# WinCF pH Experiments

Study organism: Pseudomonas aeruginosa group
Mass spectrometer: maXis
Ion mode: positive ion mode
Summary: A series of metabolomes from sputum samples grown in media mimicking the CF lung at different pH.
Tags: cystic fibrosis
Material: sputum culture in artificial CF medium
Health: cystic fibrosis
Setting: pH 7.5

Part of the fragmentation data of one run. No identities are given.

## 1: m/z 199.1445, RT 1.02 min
+++, >33%: m/z 100.0762
++, 8-33%: m/z 178.9490, 154.9480, 131.9749, 111.0995, 107.0465, 101.0802, 97.0506
+, <8%: m/z 186.0459, 168.0712, 150.9558, 149.9830, 143.0682, 134.0979, 127.0213, 124.1146, 121.9846, 98.9178

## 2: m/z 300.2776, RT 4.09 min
+++, >33%: m/z 140.1427
++, 8-33%: m/z 263.7298, 257.9729, 243.0959, 235.1660, 232.9366, 210.1470, 209.1497, 171.1253, 156.0321, 141.1470, 109.1056
+, <8%: m/z 237.9600, 226.9027, 219.2139, 165.1233, 134.0771, 125.0531

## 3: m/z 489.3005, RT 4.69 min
+++, >33%: m/z 489.3029
++, 8-33%: m/z 471.2934, 470.2886, 452.2754, 414.2765, 413.2653, 395.2510
+, <8%: m/z 479.4026, 412.6753, 400.8969, 400.1172, 337.2618, 212.1408, 210.1161, 199.1498, 190.1649, 159.1151, 149.0220

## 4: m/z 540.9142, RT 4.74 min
+++, >33%: m/z 540.9091, 381.0318, 379.0319, 354.9459, 352.9451, 210.0638
++, 8-33%: m/z 538.9138, 444.9233, 442.9239, 383.0347, 382.0386, 380.0364, 355.9505, 353.9510, 211.0691, 200.9559, 154.0080, 153.0002

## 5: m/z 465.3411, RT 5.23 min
+++, >33%: m/z 184.0748
++, 8-33%: m/z 463.3106, 385.2874, 369.1738, 352.1388, 305.2025, 300.2086, 292.0099, 271.1041, 264.2689, 193.0623, 173.0814, 137.1347, 133.0731, 124.9996, 112.0737, 108.0905, 97.0622

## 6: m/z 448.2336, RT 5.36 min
+++, >33%: m/z 133.0649
++, 8-33%: m/z 353.0906, 343.1919, 292.2648, 291.1275, 243.1515, 235.1228, 164.9215, 133.0914, 122.0581, 111.0465, 107.0861
+, <8%: m/z 351.1398, 349.1870, 316.9360, 171.0710, 135.1194, 134.0682

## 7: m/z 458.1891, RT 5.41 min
+++, >33%: m/z 355.2135, 337.2032, 319.1951
++, 8-33%: m/z 361.2726, 356.2197, 355.2753, 338.2042, 321.2277, 303.2229, 283.1115, 275.0919, 262.2782, 257.1019, 244.2624, 239.0926, 147.1144, 133.0983, 128.0673

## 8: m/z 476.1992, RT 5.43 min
+++, >33%: m/z 337.2026
++, 8-33%: m/z 437.1819, 435.1585, 418.1734, 398.9455, 354.1823, 348.9830, 338.2078, 337.2745, 319.1925, 282.3129, 259.1491, 213.9663, 165.0952, 135.0941, 135.0779, 101.1004, 100.0749

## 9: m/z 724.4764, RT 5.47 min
+++, >33%: m/z 437.1924
++, 8-33%: m/z 439.2001, 438.2015, 262.0177, 234.0057, 167.1242
+, <8%: m/z 610.2022, 438.2467, 426.3507, 409.6728, 405.2952, 349.9492, 310.3218, 294.2904, 277.2161, 189.0921, 157.0832, 123.9441

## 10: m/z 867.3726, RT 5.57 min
+++, >33%: m/z 453.1672
++, 8-33%: m/z 812.4235, 708.1669, 633.0132, 625.1958, 592.5521, 474.3203, 472.2403, 462.3489, 455.1776, 454.1668, 444.8695, 438.2087, 437.1920, 344.9806, 276.9449
+, <8%: m/z 558.0099, 513.1498

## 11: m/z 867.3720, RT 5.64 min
+++, >33%: m/z 454.1718, 453.1663
++, 8-33%: m/z 455.1680, 454.2271
+, <8%: m/z 769.4387, 670.3773, 647.1546, 547.2766, 457.2445, 456.3804, 452.7188, 437.1900, 431.8272, 419.1945, 371.3238, 254.1624, 245.0648, 111.1205

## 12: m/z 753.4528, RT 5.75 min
+++, >33%: m/z 437.1944
++, 8-33%: m/z 438.1994, 339.2506, 338.1659, 337.2300, 337.1651, 237.2216
+, <8%: m/z 695.5337, 529.1402, 446.1365, 439.2001, 390.3059, 340.2575, 337.1114, 335.2180, 299.2488, 265.1707, 164.9191

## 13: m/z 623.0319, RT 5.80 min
+++, >33%: m/z 623.0334, 540.0057, 477.9896, 438.1932, 437.1904, 337.0931, 324.2495
++, 8-33%: m/z 576.0766, 558.0226, 337.2356, 315.1624, 313.1964, 309.2374, 293.2140, 245.9412, 229.9189, 229.0637, 138.9261

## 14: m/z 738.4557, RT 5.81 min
+++, >33%: m/z 438.1958, 437.1952
++, 8-33%: m/z 440.1998, 439.1999, 184.0750
+, <8%: m/z 543.9753, 437.2748, 327.3932, 327.3402, 324.3181, 324.2506, 321.2350, 300.2676, 284.8805, 279.2321, 208.2047, 197.1299, 122.0549

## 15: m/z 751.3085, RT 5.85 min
+++, >33%: m/z 437.1949, 337.1028
++, 8-33%: m/z 438.1936, 341.3552, 338.1680, 338.1073, 313.2730, 184.0724
+, <8%: m/z 454.2911, 337.2366, 335.2643, 324.2896, 299.2523, 253.0292, 185.0766, 183.1697, 151.0756, 126.0510

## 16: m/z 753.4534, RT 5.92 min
+++, >33%: m/z 438.1926, 437.1912, 339.2508
++, 8-33%: m/z 497.1339, 496.0000, 431.1580, 416.1556, 393.2527, 385.1667, 356.2841, 355.2155, 338.6595, 337.2271, 287.1360, 184.0745, 177.1137, 138.0535, 98.0597

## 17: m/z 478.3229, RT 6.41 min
+++, >33%: m/z 478.3217
++, 8-33%: m/z 393.3949, 339.2899, 336.1658, 309.1780, 270.2150, 263.1291, 242.2908, 147.0808, 124.0084
+, <8%: m/z 433.1913, 334.1862, 321.8208, 203.0881, 198.1080, 184.0756, 167.1037, 156.0114

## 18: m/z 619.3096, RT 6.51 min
+++, >33%: m/z 321.2396
++, 8-33%: m/z 619.3089, 540.0104, 365.1320, 341.3051, 322.2402, 319.2209, 317.2059
+, <8%: m/z 558.0270, 532.3271, 350.3024, 349.1797, 342.3604, 336.2861, 323.2446, 320.2285, 305.2166, 294.2153

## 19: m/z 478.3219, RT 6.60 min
+++, >33%: m/z 478.3205, 341.3050
++, 8-33%: m/z 434.2483, 310.3064
+, <8%: m/z 473.4289, 450.2775, 381.2039, 379.2949, 363.2592, 337.2086, 315.1585, 304.2729, 304.1931, 285.1422, 255.1870, 250.1757, 203.0513, 184.0720

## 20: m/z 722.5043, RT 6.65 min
+++, >33%: m/z 291.2286, 184.0730
++, 8-33%: m/z 666.4833, 578.5373, 577.5071, 309.2092, 292.2354, 221.1406, 219.1256, 191.1027, 177.1115, 134.0863, 133.0854
+, <8%: m/z 722.5027, 380.2863, 265.1815, 148.1796, 104.1043

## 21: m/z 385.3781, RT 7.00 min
+++, >33%: m/z 325.3308, 324.3260
++, 8-33%: m/z 349.2841, 339.2123, 326.3358, 313.0557, 267.2562, 229.9581, 215.1044, 214.0940, 186.0378, 183.1239, 151.1098, 138.9495, 107.0834, 104.1044, 95.0926, 91.0523

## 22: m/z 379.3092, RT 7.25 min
+++, >33%: m/z 379.3108
++, 8-33%: m/z 377.3849, 360.1555, 358.2868, 353.2177, 285.1422, 280.1962, 275.2340, 264.2666, 251.0602, 195.1006, 135.0849, 133.1054, 123.0562, 119.0818, 112.9890, 109.1025, 107.0845

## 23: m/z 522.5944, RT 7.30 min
+++, >33%: m/z 522.5943
++, 8-33%: m/z 504.4925, 360.3591, 345.3313, 327.1989, 311.3135, 297.1960, 270.3184, 267.2203, 230.1419, 185.0765, 179.1059, 168.0815, 155.0108, 141.1418, 112.1138, 109.1010, 95.0887

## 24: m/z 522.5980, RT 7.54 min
+++, >33%: m/z 522.5984
++, 8-33%: m/z 520.4393, 505.4886, 425.3998, 395.3494, 383.3520, 331.2184, 307.9563, 287.8308, 279.2458, 242.0839, 240.8237, 227.2176, 210.1840, 181.1605, 155.0102, 133.0918, 97.9930

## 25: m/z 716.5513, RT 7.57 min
+++, >33%: m/z 184.0735
++, 8-33%: m/z 578.5273, 577.5148, 177.1128, 133.0857
+, <8%: m/z 716.5469, 575.4992, 343.1957, 337.1320, 325.2645, 308.2903, 265.2504, 221.1393, 186.0775, 177.1453, 134.0898, 131.0717, 121.1058

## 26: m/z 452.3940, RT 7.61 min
+++, >33%: m/z 438.3371, 436.4955, 422.4234, 382.3453, 381.8732, 282.8941, 214.1344, 177.1120, 174.0556, 168.1123, 161.0592, 144.0848, 142.9350, 135.1171, 134.0898, 133.0849, 125.0041, 101.0604

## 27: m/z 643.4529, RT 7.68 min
+++, >33%: m/z 354.2690, 353.2658, 313.1763
++, 8-33%: m/z 367.1940, 351.2538, 315.1922, 314.1801, 184.0735
+, <8%: m/z 370.2475, 350.1160, 313.2323, 304.1059, 273.1435, 200.1665, 197.1296, 179.1003, 177.1399, 46.0693

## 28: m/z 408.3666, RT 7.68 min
+++, >33%: m/z 264.2701, 184.0751, 133.0868
++, 8-33%: m/z 358.1206, 351.2253, 334.6763, 326.3016, 321.3211, 308.2519, 298.2005, 295.2797, 252.2925, 243.1668, 186.0754, 178.1042, 138.1327, 124.9972, 119.0864

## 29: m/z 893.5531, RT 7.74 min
+++, >33%: m/z 314.1811, 313.1772
++, 8-33%: m/z 331.1874
+, <8%: m/z 629.5529, 603.3598, 476.3484, 354.1983, 333.1929, 332.1912, 315.1794, 314.2178, 313.1087, 310.9314, 230.1570, 194.2436, 184.0798, 104.1084, 99.9226

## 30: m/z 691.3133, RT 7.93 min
+++, >33%: m/z 691.3088, 184.0738
++, 8-33%: m/z 671.3344, 552.5428, 551.5102, 550.5106, 547.4791, 431.1745, 414.2599, 385.2837, 261.8021, 259.1200, 253.1207, 185.0755, 164.0090, 124.9975, 121.0358, 109.1035

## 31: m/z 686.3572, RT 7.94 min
+++, >33%: m/z 669.3329, 613.2665, 184.0736, 133.0846
++, 8-33%: m/z 670.3364, 614.2658, 561.3013, 551.2872, 499.2413, 409.8618, 408.3180, 395.2063, 353.2436, 321.2289, 299.2899, 250.1760, 161.1248, 117.0902

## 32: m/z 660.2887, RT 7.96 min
+++, >33%: m/z 660.2925, 520.5062, 502.5002, 354.2682, 264.2704, 168.0660
++, 8-33%: m/z 349.2354, 322.2556, 315.3386, 315.2254, 272.1460, 264.1681, 221.1901, 206.1588, 163.1090, 145.0244, 144.0652, 133.0892

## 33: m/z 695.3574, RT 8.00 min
+++, >33%: m/z 638.3052, 637.3035, 582.2448, 581.2452, 184.0729
++, 8-33%: m/z 659.2828, 639.3071, 637.3795, 583.2515, 582.2973, 551.5164, 525.1743, 411.1017, 185.0799
+, <8%: m/z 617.4689, 566.3129, 221.2164, 149.1367

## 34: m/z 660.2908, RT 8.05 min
+++, >33%: m/z 660.2910, 520.5083, 363.2253, 264.2639
++, 8-33%: m/z 643.4838, 503.5059, 502.4989, 463.3327, 280.2640, 277.1005, 273.2295, 264.3203, 247.2438, 207.1392, 184.0721, 140.1377, 124.9376, 105.0700

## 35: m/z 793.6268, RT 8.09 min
+++, >33%: m/z 184.0727
++, 8-33%: m/z 267.1743, 266.1747, 250.1764, 236.1611, 221.1740, 185.0771
+, <8%: m/z 408.3143, 363.3062, 362.3007, 251.1803, 249.2050, 249.1684, 237.1642, 222.1780, 220.1689, 204.0876, 186.0789

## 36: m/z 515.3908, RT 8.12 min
+++, >33%: m/z 515.3901
++, 8-33%: m/z 132.1026
+, <8%: m/z 438.3567, 395.3561, 387.3813, 351.2514, 322.3339, 294.2321, 272.1425, 254.2381, 237.1540, 223.1216, 217.1994, 190.1786, 179.1722, 169.0827, 135.1147, 126.8487

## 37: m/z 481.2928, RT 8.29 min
+++, >33%: m/z 479.3729, 464.5233, 415.3250, 369.3281, 294.2838, 285.3068, 258.2776, 258.1678, 256.2614, 255.2838, 254.2841, 226.2475, 161.0619, 151.1513, 143.8134, 140.1471, 116.0550, 101.0605

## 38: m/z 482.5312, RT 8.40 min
+++, >33%: m/z 482.5282
++, 8-33%: m/z 464.5237, 254.2846, 226.2524
+, <8%: m/z 480.4292, 480.2747, 465.5296, 284.2852, 270.2837, 244.2628, 241.2061, 240.1607, 230.2454, 191.1726, 174.0585, 149.1298, 100.0738, 98.9851

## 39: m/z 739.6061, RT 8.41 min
+++, >33%: m/z 381.2980
++, 8-33%: m/z 382.3010, 184.0742
+, <8%: m/z 736.5825, 683.4999, 682.4679, 600.5269, 454.4973, 385.2318, 383.3020, 375.7650, 342.2210, 271.1700, 256.9333, 186.0764, 185.0759, 164.9243

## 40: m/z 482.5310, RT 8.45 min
+++, >33%: m/z 482.5276
++, 8-33%: m/z 464.5233, 286.3146, 255.2859, 254.2850, 230.2527, 184.0757
+, <8%: m/z 384.4535, 370.6807, 305.2898, 282.3146, 268.3030, 241.2216, 226.2498, 203.1449, 201.0577, 145.1060, 140.1424

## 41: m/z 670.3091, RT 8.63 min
+++, >33%: m/z 654.2858, 653.2811, 597.2194
++, 8-33%: m/z 655.2885, 599.2187, 598.2232, 541.1690, 411.2474, 409.0597, 403.2409, 394.3928, 385.1602, 309.2827, 301.1257, 183.2045, 163.1015, 155.1015, 133.0834

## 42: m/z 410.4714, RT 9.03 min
+++, >33%: m/z 410.4729
++, 8-33%: m/z 310.3010, 242.2850, 189.0113, 186.2168, 158.1903, 132.1017, 123.0871, 109.1012
+, <8%: m/z 408.7121, 402.2679, 397.7199, 357.6777, 284.1259, 264.2736, 184.0734, 155.0150, 105.0700

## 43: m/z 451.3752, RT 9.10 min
+++, >33%: m/z 451.3780, 436.4780, 342.3123, 333.7134, 328.7789, 258.2791, 230.2507, 226.2542, 225.1452, 202.2134, 184.0717, 167.1009, 163.1114, 160.0013, 147.1168, 135.1124, 118.0907, 111.1182

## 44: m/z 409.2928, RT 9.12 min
+++, >33%: m/z 242.2874, 184.0734
++, 8-33%: m/z 393.2328, 336.3222, 298.2081, 286.1364, 271.3333, 265.2677, 264.2712, 251.1595, 153.0904, 151.0705, 145.1393, 144.1353, 132.1001, 123.1178, 111.1204, 110.1023

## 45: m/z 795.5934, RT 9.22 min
+++, >33%: m/z 184.0727
++, 8-33%: m/z 653.5447, 460.3694, 251.1621, 237.1450, 185.0737
+, <8%: m/z 736.5233, 735.5276, 651.5266, 602.5857, 461.3605, 408.2808, 369.1997, 363.2809, 359.2118, 339.2843, 267.1543, 109.0243

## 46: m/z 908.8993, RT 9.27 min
+++, >33%: m/z 523.5980, 522.5962
++, 8-33%: m/z 524.5981, 522.6818, 187.9158
+, <8%: m/z 769.6036, 735.5248, 715.5330, 648.6152, 566.4178, 522.4263, 521.4045, 520.4564, 510.5610, 492.0678, 312.1909, 304.1341, 275.1581

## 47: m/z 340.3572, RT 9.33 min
+++, >33%: m/z 340.3570
++, 8-33%: m/z 324.3177, 284.2924, 271.3136, 156.0857, 150.1386, 149.1296, 135.1194, 135.0593, 128.1235, 123.1200, 122.0855, 114.0923, 97.0622
+, <8%: m/z 209.0801, 184.0744, 149.1684, 139.1087

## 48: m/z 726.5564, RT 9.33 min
+++, >33%: m/z 666.4801, 339.2900, 337.2718, 184.0728
++, 8-33%: m/z 726.5624, 667.4810, 589.5502, 544.5032, 542.4884, 345.2645, 337.3217, 298.1149, 242.2812, 230.2201, 163.1572, 149.0058, 146.9850, 137.1347

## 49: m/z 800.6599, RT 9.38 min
+++, >33%: m/z 184.0732
++, 8-33%: m/z 620.5984, 602.5855, 264.2682, 219.1747
+, <8%: m/z 798.6671, 782.6553, 622.6063, 621.6000, 604.5956, 603.5925, 523.5940, 522.5980, 357.3505, 265.2683, 220.1754, 195.0062, 185.0771

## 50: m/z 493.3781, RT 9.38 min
+++, >33%: m/z 451.3304, 433.3219, 405.3294
++, 8-33%: m/z 491.3699, 474.4760, 453.3343, 452.3430, 434.3230, 407.3346, 406.3964, 406.3330, 382.3592, 328.3217, 295.3246, 294.3177, 268.2966, 155.0124, 133.1030

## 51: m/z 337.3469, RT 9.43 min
+++, >33%: m/z 335.1500, 321.2079, 321.1295, 317.2983, 307.2936, 303.0469, 296.1535, 289.1067, 223.1637, 184.2070, 183.1106, 167.0704, 153.0390, 143.1349, 135.1173, 131.0882, 111.1143, 96.0916

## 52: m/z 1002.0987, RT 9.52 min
+++, >33%: m/z 523.6021, 522.5957
++, 8-33%: m/z 524.5897
+, <8%: m/z 921.9699, 868.6197, 836.5826, 742.5927, 535.4410, 526.5916, 525.5677, 522.3126, 511.5635, 510.5733, 355.2267, 334.0987, 321.0970, 255.2249, 124.0880

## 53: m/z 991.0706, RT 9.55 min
+++, >33%: m/z 523.5992, 522.5939, 511.5600, 510.5608
++, 8-33%: m/z 760.5765, 666.6488, 646.6184, 512.5676, 214.1784
+, <8%: m/z 838.0045, 648.6219, 520.6384, 514.6281, 512.0233, 510.1241, 509.4016, 445.2263, 321.1616

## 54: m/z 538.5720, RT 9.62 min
+++, >33%: m/z 536.5782, 282.3122, 254.2823, 142.1578
++, 8-33%: m/z 536.4658, 520.5822, 480.5096, 478.5463, 476.4148, 426.4339, 398.4034, 396.4146, 368.3785, 285.2967, 285.2584, 284.2963, 231.2228, 156.1733

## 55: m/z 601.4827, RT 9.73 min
+++, >33%: m/z 601.4797, 322.2439, 321.2401
++, 8-33%: m/z 599.5320, 598.6230, 557.5136, 368.3430, 323.2423, 311.2933, 283.2623, 211.2132, 177.1750, 151.0954, 140.1144, 133.0850, 126.0981, 125.0801, 124.0863

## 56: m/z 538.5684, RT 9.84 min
+++, >33%: m/z 536.5779
++, 8-33%: m/z 284.2879, 124.9392
+, <8%: m/z 536.4412, 521.5367, 521.2961, 520.5674, 480.5226, 423.3806, 414.3292, 399.4131, 340.3495, 303.2337, 286.3166, 283.2650, 282.3108, 254.2814, 119.0845

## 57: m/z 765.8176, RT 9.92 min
+++, >33%: m/z 480.5149, 184.0727
++, 8-33%: m/z 725.5191, 627.5330, 577.5227, 511.5670, 510.5642, 482.5302, 481.5159, 288.1919, 286.1781, 186.0776, 185.0768
+, <8%: m/z 499.7892, 403.3378, 377.2661, 330.2812, 73.0866

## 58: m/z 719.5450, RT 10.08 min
+++, >33%: m/z 184.0731
++, 8-33%: m/z 670.4266, 578.5219, 577.5174, 576.5054, 575.4998, 510.5615, 379.2863, 339.2839, 264.2711, 263.2368, 135.1157, 121.0972
+, <8%: m/z 519.4880, 381.2914, 245.2282, 207.1306, 185.0701

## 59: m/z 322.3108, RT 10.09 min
+++, >33%: m/z 322.3099
++, 8-33%: m/z 320.1676, 221.0929, 219.1112
+, <8%: m/z 320.2325, 316.8516, 294.3691, 275.8677, 238.1136, 231.0839, 223.0716, 221.1461, 209.0920, 160.0847, 138.0910, 132.1577, 110.0566, 100.0937

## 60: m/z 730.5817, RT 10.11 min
+++, >33%: m/z 184.0726
++, 8-33%: m/z 532.5104, 264.2675
+, <8%: m/z 675.5252, 668.4967, 667.4814, 575.4867, 550.5144, 544.4937, 510.5538, 490.3689, 441.3769, 341.2884, 292.2999, 286.2786, 265.2821, 252.2722, 184.1014

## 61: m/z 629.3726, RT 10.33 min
+++, >33%: m/z 629.3721
++, 8-33%: m/z 317.2070
+, <8%: m/z 576.4957, 575.4957, 553.3264, 497.2620, 422.3077, 366.3354, 365.3188, 311.2571, 309.2474, 283.2595, 282.3193, 262.2589, 193.1286, 193.0070, 164.0063, 149.0810

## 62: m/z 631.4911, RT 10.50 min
+++, >33%: m/z 631.4900
++, 8-33%: m/z 627.4576, 620.9839, 593.4192, 586.4380, 576.5114, 536.5858, 419.3169, 363.2520, 359.2925, 320.3322, 223.1281, 166.0546, 139.0387, 126.0756, 123.0969, 100.1216, 98.0834

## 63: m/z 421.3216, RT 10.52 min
+++, >33%: m/z 421.3185
++, 8-33%: m/z 419.2797, 403.3602, 375.2985, 374.2749, 345.2389, 304.2380, 224.0908, 219.1344, 217.1645, 213.1119, 207.0884, 189.1768, 183.0781, 172.1656, 150.0316, 123.0980
+, <8%: m/z 403.3057

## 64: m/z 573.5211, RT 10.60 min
+++, >33%: m/z 573.5173
++, 8-33%: m/z 571.5821, 571.5520, 453.3229, 451.2220, 424.4124, 417.4089, 416.3537, 387.3890, 383.8137, 370.3499, 311.2921, 286.2672, 254.2524, 163.1545, 131.0856, 127.1107, 124.0830

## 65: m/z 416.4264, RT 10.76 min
+++, >33%: m/z 416.4254
++, 8-33%: m/z 369.2559, 250.9382, 151.1104
+, <8%: m/z 414.3711, 398.3803, 374.2574, 373.3816, 371.2410, 370.2574, 341.1897, 334.2856, 283.3136, 256.1542, 180.1777, 174.1325, 121.0998, 118.0438

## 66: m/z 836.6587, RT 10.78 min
+++, >33%: m/z 836.6617
++, 8-33%: m/z 834.6446, 534.4622, 524.5914, 511.5580, 511.5210, 510.5583, 499.4548, 466.5334, 331.2746, 317.2761, 287.2708, 286.3081, 208.0026, 184.0728, 170.1780, 135.0849, 125.1331

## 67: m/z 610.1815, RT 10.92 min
+++, >33%: m/z 356.0694, 355.0683, 239.0935
++, 8-33%: m/z 418.9953, 415.0315, 373.0786, 357.0651, 301.0642, 300.0585, 299.0611, 285.0098, 283.2640, 281.0517, 267.0021, 240.0962, 221.0849, 167.0564, 149.0426

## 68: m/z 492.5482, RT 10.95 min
+++, >33%: m/z 492.5501, 478.5359, 282.3135, 254.2818
++, 8-33%: m/z 490.4128, 476.4897, 463.4978, 360.1477, 296.3448, 286.3064, 285.7029, 268.2950, 240.2706, 239.2280, 207.0978, 198.2218, 184.2041, 123.1156

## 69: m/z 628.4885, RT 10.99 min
+++, >33%: m/z 561.5018, 560.4998
++, 8-33%: m/z 613.4818, 562.5059, 444.4545, 355.0695, 326.2863, 264.2700, 226.2594, 195.1145, 140.1517
+, <8%: m/z 522.5582, 519.5046, 339.1865, 310.2798, 289.1673, 137.1255, 133.0814

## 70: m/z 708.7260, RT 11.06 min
+++, >33%: m/z 664.6571, 663.6509, 608.5760, 607.5738, 552.5001, 551.4941
++, 8-33%: m/z 705.8111, 705.7027, 687.6544, 665.6684, 609.5902, 495.4120, 270.3268, 209.1729, 205.1719, 184.1284, 184.0526, 108.1215

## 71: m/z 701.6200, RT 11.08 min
+++, >33%: m/z 701.6147, 685.6349, 184.1283
++, 8-33%: m/z 686.6408, 551.4930, 162.1667, 104.1377, 49.9338
+, <8%: m/z 663.6567, 630.0507, 605.7138, 360.3655, 346.2966, 340.3806, 339.4002, 205.1716, 185.1405, 177.1563

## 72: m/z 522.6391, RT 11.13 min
+++, >33%: m/z 522.6411
++, 8-33%: m/z 282.3544, 265.3120, 264.3080
+, <8%: m/z 520.6589, 507.5997, 480.4904, 360.0816, 286.3551, 282.3190, 270.3219, 257.3195, 254.3195, 254.2769, 252.3068, 226.2836, 177.1431, 95.1011

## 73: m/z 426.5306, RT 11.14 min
+++, >33%: m/z 202.2463, 199.2558, 198.2509
++, 8-33%: m/z 409.9482, 313.3387, 258.3228, 243.2443, 240.3017, 231.2849, 230.2834, 226.7963, 223.1200, 203.2425, 184.2331, 172.1962, 146.1162, 123.0968, 114.1458

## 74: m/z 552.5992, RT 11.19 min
+++, >33%: m/z 550.6271, 549.4142, 535.6107, 534.5555, 510.5688, 494.5297, 493.5415, 492.5533, 300.2880, 296.3313, 265.2685, 264.2697, 256.2715
++, 8-33%: m/z 542.4106, 451.4688, 158.1671, 126.0624, 109.1017
